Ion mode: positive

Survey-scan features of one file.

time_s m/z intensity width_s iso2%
243 739.955 4.2e4 2 -
243 729.692 3.2e4 2 -
243 591.563 2.8e4 2 -
243 733.954 2.8e4 2 -
243 595.768 2.5e4 2 -
243 583.157 2.4e4 2 -
243 587.758 1.7e4 2 -
243 981.243 1.6e4 2 -
243 607.764 1.4e4 1 -
243 583.361 1.1e4 1 -
243 592.165 1.1e4 1 -
243 714.434 1.1e4 3 -
243 734.458 1.1e4 2 -
243 588.539 9.7e3 2 -
243 972.941 8.9e3 2 -
243 730.673 7.9e3 1 -
243 968.216 7.8e3 1 -
243 692.420 6.9e3 2 -
243 743.936 6.8e3 2 -
243 590.570 4.2e4 2 -
243 591.762 3.7e4 2 -
243 594.777 3.6e4 2 -
243 740.692 3.3e4 2 -
243 740.447 3.0e4 2 -
243 591.965 2.6e4 2 -
243 591.174 2.5e4 2 -
243 733.703 1.7e4 2 -
243 580.557 1.6e4 2 -
243 584.159 1.6e4 2 -
243 580.755 1.4e4 2 -
243 596.944 1.3e4 2 -
243 608.950 1.2e4 2 -
243 599.147 1.1e4 2 -
243 982.889 1.1e4 1 -
243 985.241 9.9e3 2 -
243 735.195 9.8e3 2 -
243 732.171 9.7e3 1 -
243 498.977 9.6e3 2 -
243 730.192 9.5e3 2 -
243 741.930 9.2e3 1 -
243 741.677 9.0e3 1 -
243 994.268 5.4e4 2 -
243 603.583 4.5e4 2 -
243 751.701 4.4e4 2 -
243 600.568 4.0e4 2 -
243 744.962 3.3e4 2 -
243 599.979 3.1e4 2 -
243 600.367 3.1e4 2 -
243 600.770 3.1e4 2 -
243 604.574 2.8e4 2 -
243 745.213 2.7e4 2 -
243 616.371 2.7e4 2 -
243 589.360 1.9e4 2 -
243 754.443 1.9e4 2 -
243 744.712 1.8e4 2 -
243 506.313 1.7e4 2 -
243 997.894 1.6e4 2 -
243 600.971 1.5e4 1 -
243 589.560 1.4e4 3 -
243 995.919 1.4e4 2 -
243 998.239 1.3e4 1 -
243 606.151 1.3e4 2 -
243 987.607 1.1e4 2 -
243 756.944 9.6e3 2 -
243 999.921 9.2e3 1 -
243 139.988 8.6e3 61 -
243 761.967 5.4e4 2 -
243 612.386 5.1e4 2 -
243 608.182 4.6e4 2 -
243 609.373 4.4e4 3 -
243 613.379 3.9e4 2 -
243 608.783 3.8e4 2 -
243 609.170 3.5e4 2 -
243 751.452 3.3e4 2 -
243 614.177 3.3e4 2 -
243 762.458 3.1e4 2 -
243 609.572 3.1e4 2 -
243 755.966 3.0e4 2 -
243 756.219 2.6e4 2 -
243 625.177 2.2e4 2 -
243 765.447 2.2e4 2 -
243 601.771 2.0e4 2 -
243 598.366 1.9e4 2 -
243 754.186 1.8e4 1 -
243 607.368 1.8e4 3 -
243 614.755 1.8e4 2 -
243 605.963 1.8e4 2 -
243 609.775 1.7e4 2 -
243 514.313 1.7e4 1 -
243 506.147 1.7e4 2 -
243 617.757 1.5e4 2 -
243 752.939 1.4e4 2 -
243 614.355 1.3e4 1 -
243 505.975 1.0e4 2 -
243 752.688 1.0e4 1 -
243 503.478 9.6e3 1 -
243 606.350 7.9e3 1 -
244 772.974 5.3e4 2 -
244 762.705 4.1e4 2 -
244 518.153 3.1e4 2 -
